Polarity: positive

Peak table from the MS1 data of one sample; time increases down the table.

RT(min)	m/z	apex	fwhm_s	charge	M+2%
2.83	1107.658	2.6e4	9	-	-
2.83	1121.293	2.5e4	4	-	-
2.83	1144.447	1.9e4	3	-	-
2.83	1126.833	1.8e4	4	-	-
2.83	1100.265	1.7e4	6	-	-
2.83	1113.241	1.6e4	8	-	-
2.83	1113.401	1.5e4	5	2	-
2.83	1115.132	1.3e4	9	-	-
2.83	1130.583	1.0e4	5	-	-
2.83	1146.487	9.7e3	9	-	-
2.83	1126.055	9.1e3	4	-	-
2.84	1127.300	3.9e4	9	-	-
2.84	1108.952	3.0e4	5	-	-
2.84	1141.667	2.7e4	3	-	-
2.84	1140.583	2.2e4	7	-	-
2.84	1103.440	2.2e4	6	-	-
2.84	1107.007	2.1e4	9	-	-
2.84	1127.130	1.7e4	7	-	-
2.84	1135.032	1.1e4	8	-	-
2.85	1119.750	3.9e4	9	-	-
2.85	1118.940	2.1e4	3	-	-
2.85	1117.012	1.5e4	9	1	-
2.85	1145.965	1.2e4	5	-	-
2.89	1172.890	1.9e4	4	-	-
2.89	1152.597	1.9e4	8	-	-
2.89	1191.426	1.9e4	5	-	-
2.89	1155.091	1.0e4	6	-	-
2.89	1159.867	9.8e3	7	-	-
2.89	1170.458	8.0e3	4	-	-
2.90	1189.341	1.7e4	8	-	-
2.90	1151.375	1.4e4	5	-	-
2.90	1175.516	1.2e4	5	-	-
2.91	1164.669	4.2e4	8	-	-
2.91	1183.247	2.4e4	8	-	-
2.91	1155.950	2.1e4	4	-	-
2.91	1183.339	2.0e4	7	-	-
2.91	1158.847	1.8e4	3	-	-
2.91	1174.992	1.2e4	6	-	-
2.92	1199.599	3.1e4	4	-	-
2.92	1199.030	2.3e4	7	-	-
2.92	1155.198	1.9e4	8	-	-
2.92	1161.405	7.2e3	6	-	-
2.93	1163.262	3.3e4	5	-	-
2.93	1161.995	2.6e4	6	1	-
2.93	1192.964	1.0e4	4	1	-
2.93	1187.446	9.5e3	5	-	-
2.95	1168.698	2.3e4	3	-	-
2.95	1190.420	1.5e4	7	-	-
2.95	1171.443	1.0e4	8	-	-
2.96	1195.284	2.5e4	7	-	-
2.96	1175.173	8.7e3	5	-	-
2.96	1197.455	7.9e3	6	-	-
2.97	1177.783	2.3e4	4	-	-
2.97	1198.923	7.4e3	9	-	-
2.99	1158.230	2.7e4	10	-	-
2.99	1186.710	1.4e4	4	-	-
3.01	1180.882	2.0e4	6	-	-
3.01	1190.024	1.1e4	8	-	-
